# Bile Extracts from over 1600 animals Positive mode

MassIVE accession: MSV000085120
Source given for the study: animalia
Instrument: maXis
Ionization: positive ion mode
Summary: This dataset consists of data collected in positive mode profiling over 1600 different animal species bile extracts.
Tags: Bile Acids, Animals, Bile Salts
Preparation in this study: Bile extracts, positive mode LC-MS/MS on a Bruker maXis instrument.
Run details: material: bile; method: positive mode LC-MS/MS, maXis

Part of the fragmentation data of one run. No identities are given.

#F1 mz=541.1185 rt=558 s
{"mass_to_charge": [541.119,301.061,264.268,167.057,526.421,302.064,300.066], "abundance": [100,1,1,1,1,1,1]}

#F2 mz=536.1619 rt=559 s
{"mass_to_charge": [299.063,167.057,300.060,344.970,301.057,415.038,281.048,359.030,168.058,225.046,239.095,149.043,264.270,223.063,300.025,346.971,416.036,283.030], "abundance": [100,46,28,19,17,15,12,11,10,10,9,7,7,6,5,5,4,4]}

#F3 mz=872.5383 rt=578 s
{"mass_to_charge": [804.549,146.983,621.478,745.455,805.561,622.487,746.481,805.522,164.996,599.504,184.078,806.540,146.952,600.517,623.497,804.453,806.607,619.461,621.358,805.341,806.464], "abundance": [100,61,56,48,36,34,27,26,25,21,18,17,14,11,10,10,10,7,6,5,5]}

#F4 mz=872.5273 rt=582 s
{"mass_to_charge": [804.546,745.465,146.982,621.467,805.540,746.454,622.482,184.072,164.991,599.479,599.509,806.542,621.374,745.259,185.079,620.469,804.387,687.497,622.399,804.251,623.488,600.499,489.232,803.514,524.278,804.325,133.107,367.290], "abundance": [100,68,67,54,51,41,34,30,14,13,12,11,9,8,8,8,8,7,7,7,7,6,6,6,6,6,6,6]}

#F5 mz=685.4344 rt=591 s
{"mass_to_charge": [685.432,685.355,685.240], "abundance": [100,20,4]}

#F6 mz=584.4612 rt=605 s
{"mass_to_charge": [156.103,114.055,165.091,157.107,165.060,205.129], "abundance": [100,88,65,14,11,5]}

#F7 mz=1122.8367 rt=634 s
{"mass_to_charge": [184.075,754.537,732.554,780.560,755.550,758.569,755.499,733.559,781.553,759.588,185.083,695.479,756.546,728.507,721.486,781.475,754.414,729.578,734.565,780.464,146.983,725.540,727.566,729.533,721.428,754.359,706.529,805.558], "abundance": [100,83,45,39,30,19,18,17,17,12,9,9,8,8,8,8,8,7,7,6,6,5,5,5,5,5,4,4]}

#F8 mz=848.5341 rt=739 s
{"mass_to_charge": [780.546,146.983,721.474,597.480,781.556,722.477,598.483,575.500,782.553,576.502,599.491,723.476,184.071,226.953,164.992,806.577], "abundance": [100,73,58,54,45,24,22,17,13,7,6,6,5,5,4,4]}

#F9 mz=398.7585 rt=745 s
{"mass_to_charge": [337.204,355.212,338.209,339.217,319.193,331.216,163.015,184.072,125.002,357.225,341.178,360.219,181.028,340.205], "abundance": [100,20,18,18,18,16,16,13,9,8,7,5,5,4]}

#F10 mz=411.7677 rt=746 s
{"mass_to_charge": [337.203,339.220,163.017,338.207,335.167,125.003,345.207,319.193,343.196,355.207,363.219,357.223,184.071,341.175,333.157,331.212,181.028,340.215,321.216,361.216,339.169,317.176,325.201,359.251,336.194,258.043,351.160,362.225], "abundance": [100,38,34,26,25,19,18,16,16,15,14,14,13,10,10,9,9,9,9,9,8,8,7,7,7,6,6,6]}

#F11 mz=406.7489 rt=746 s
{"mass_to_charge": [335.165,337.203,163.018,184.073,333.152,353.172,355.197,336.170,125.001,351.163,339.214,327.159,331.133,325.198,256.004,181.027,347.188,240.096,338.202,311.189,329.180,325.164,357.217,283.111,334.153,319.187,274.008,356.197], "abundance": [100,58,50,29,29,21,21,20,20,14,13,13,10,9,9,9,8,8,8,7,7,7,7,6,6,6,6,6]}

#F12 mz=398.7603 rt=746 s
{"mass_to_charge": [337.203,338.205,339.220,163.017,331.215,355.209,319.195,125.002,184.076,341.179,340.222,357.228,181.027,313.204], "abundance": [100,18,18,17,16,15,14,9,9,6,6,6,6,5]}

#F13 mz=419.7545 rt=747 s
{"mass_to_charge": [335.164,355.193,333.151,163.019,353.173,337.190,361.181,339.215,336.165,184.076,125.003,351.165,359.163,356.197,255.071,181.027,341.178,256.003,240.103,203.024,331.139,274.009,338.211,104.112,357.226,283.095,332.138,354.183], "abundance": [100,57,49,47,31,29,27,25,23,22,17,17,16,15,14,14,13,12,11,10,9,9,9,9,9,9,8,8]}

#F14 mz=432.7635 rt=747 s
{"mass_to_charge": [359.163,163.021,184.073,361.178,360.168,357.159,181.030,355.190,125.000,189.037,353.173,178.979,337.194,240.093,362.169,241.055,239.038,357.216,335.171,274.008,253.060,185.016,355.154,387.197,175.018,337.171,256.009,356.200], "abundance": [100,42,36,26,22,21,18,18,13,12,10,10,9,9,9,9,8,8,8,8,8,8,7,7,7,7,7,7]}

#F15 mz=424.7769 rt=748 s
{"mass_to_charge": [343.193,361.201,344.197,163.013,345.207,184.072,362.205,341.173,125.001,339.221,369.205,181.028,371.228,363.211,367.191,331.216,216.973,384.221,341.235,359.251,335.168,353.180,337.204,224.108,336.154,359.164,321.222,335.138], "abundance": [100,65,30,25,18,14,13,13,11,10,10,10,9,8,7,7,7,7,7,7,7,5,5,5,5,4,4,4]}

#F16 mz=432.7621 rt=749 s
{"mass_to_charge": [359.167,163.016,184.074,360.168,361.181,357.160,359.113,181.026,355.188,337.204,335.165,229.064,239.051,357.226,189.010,355.133,339.211,240.100,356.200,215.006,385.186,125.001,191.004,256.002,201.997,257.075,255.084,178.983], "abundance": [100,38,28,21,18,17,16,15,12,10,9,9,8,8,7,7,7,7,7,7,7,7,6,6,6,6,6,6]}

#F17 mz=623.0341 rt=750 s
{"mass_to_charge": [540.006,623.032,477.988,558.017,475.994,393.969,455.990,415.974,331.954,413.969,541.008,349.966,351.958,559.013,290.927,395.958,287.943,125.994,457.979,289.945,329.954,352.933,269.933,309.949,245.937,354.950], "abundance": [100,98,40,37,24,19,17,17,14,13,13,9,9,7,7,6,6,6,6,6,6,5,5,4,4,4]}

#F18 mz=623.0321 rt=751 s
{"mass_to_charge": [540.005,623.034,477.988,558.017,393.970,455.989,475.993,415.971,331.953,413.974,457.978,540.999,289.946,351.957,269.938,478.988,290.929,329.959,291.931,559.020,353.959,292.924,373.967,287.942,395.970,247.934], "abundance": [100,84,44,34,27,22,21,20,19,16,11,9,9,8,8,7,7,6,5,5,5,5,5,4,4,4]}

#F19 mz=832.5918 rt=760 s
{"mass_to_charge": [184.076,146.983,649.507,650.528,647.496,341.319,185.078,440.282,502.316,621.979,299.074,628.538], "abundance": [100,14,11,11,8,6,6,5,5,4,4,4]}

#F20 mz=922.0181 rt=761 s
{"mass_to_charge": [922.015,146.981,301.128,418.942,621.998,539.979,439.323,529.860], "abundance": [100,13,13,5,5,5,5,5]}

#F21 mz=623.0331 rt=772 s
{"mass_to_charge": [540.006,623.032,477.990,558.017,475.994,393.969,455.985,331.954,413.975,541.010,415.971,351.960,457.984,289.944,559.022,353.953,373.968,125.993,333.945,329.962,416.959,290.930], "abundance": [100,86,41,34,26,25,21,13,12,12,12,8,8,8,6,6,5,5,5,5,4,4]}

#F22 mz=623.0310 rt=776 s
{"mass_to_charge": [540.006,623.032,558.016,477.989,475.994,393.969,455.989,413.979,331.954,415.967,541.007,289.943,351.958,457.983,373.961,478.988,353.955,559.018,395.968,269.937,291.935,329.960,333.948,125.995,290.925,416.954], "abundance": [100,93,40,40,23,23,22,14,13,13,11,9,8,7,7,6,6,5,5,5,5,5,5,4,4,4]}

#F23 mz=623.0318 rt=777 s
{"mass_to_charge": [540.007,623.034,477.990,558.015,393.970,455.985,475.995,413.976,415.972,541.006,331.953,351.959,289.945,457.985,353.958,290.927,373.964,478.987,287.948,269.939,311.951,291.940,333.947,329.964,559.022,352.947,248.974,391.978], "abundance": [100,90,44,31,25,22,21,16,15,12,11,9,8,7,7,6,6,6,5,5,5,5,4,4,4,4,4,4]}

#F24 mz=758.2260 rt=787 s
{"mass_to_charge": [184.073,299.050,239.094,415.039,360.031,167.056,359.025,300.061,225.022,225.046,185.074,341.025,430.102,503.103,429.091,429.061,149.044,223.068,415.002,140.067], "abundance": [100,23,18,13,11,11,9,9,8,8,8,7,6,6,6,5,4,4,4,4]}

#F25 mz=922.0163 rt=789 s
{"mass_to_charge": [922.020,301.141,790.004,301.022,677.979,500.793], "abundance": [100,4,3,3,3,3]}

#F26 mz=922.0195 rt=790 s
{"mass_to_charge": [922.011,789.994,677.988,301.137,319.008], "abundance": [100,5,3,3,3]}

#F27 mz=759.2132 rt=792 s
{"mass_to_charge": [184.075,299.063,184.048,167.057,359.032,239.098,225.047,360.040,300.066,185.078,301.064,285.009,355.068,226.048,429.088,239.062,221.082,430.096,415.023,139.050,140.070,344.969,739.969,622.036], "abundance": [100,25,23,22,14,13,11,9,8,8,7,6,6,6,6,5,5,5,5,5,4,4,4,4]}

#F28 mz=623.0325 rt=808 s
{"mass_to_charge": [540.008,623.031,477.987,558.017,475.992,393.969,455.986,413.975,415.973,331.953,541.009,351.960,457.985,289.944,269.938,287.950,353.957,559.016,373.961,309.950,478.986,204.977], "abundance": [100,84,40,34,24,23,21,15,13,11,11,10,8,8,6,5,5,5,4,4,4,4]}

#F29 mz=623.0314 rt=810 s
{"mass_to_charge": [540.006,623.032,477.988,558.018,393.967,475.994,455.988,413.977,415.971,541.005,331.954,351.961,289.944,457.982,353.955,287.949,478.977,290.928,291.936,352.948], "abundance": [100,84,39,33,21,19,18,14,13,12,11,8,7,6,6,5,5,5,4,4]}

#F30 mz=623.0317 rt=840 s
{"mass_to_charge": [540.005,623.033,477.991,558.015,393.972,475.996,455.989,413.977,415.972,331.952,541.006,351.960,457.985,289.942,353.958,373.961,269.938,125.993,478.983,559.030,287.949,329.961,291.936], "abundance": [100,89,38,29,23,22,21,16,14,12,12,9,8,7,6,5,5,5,5,5,5,4,4]}
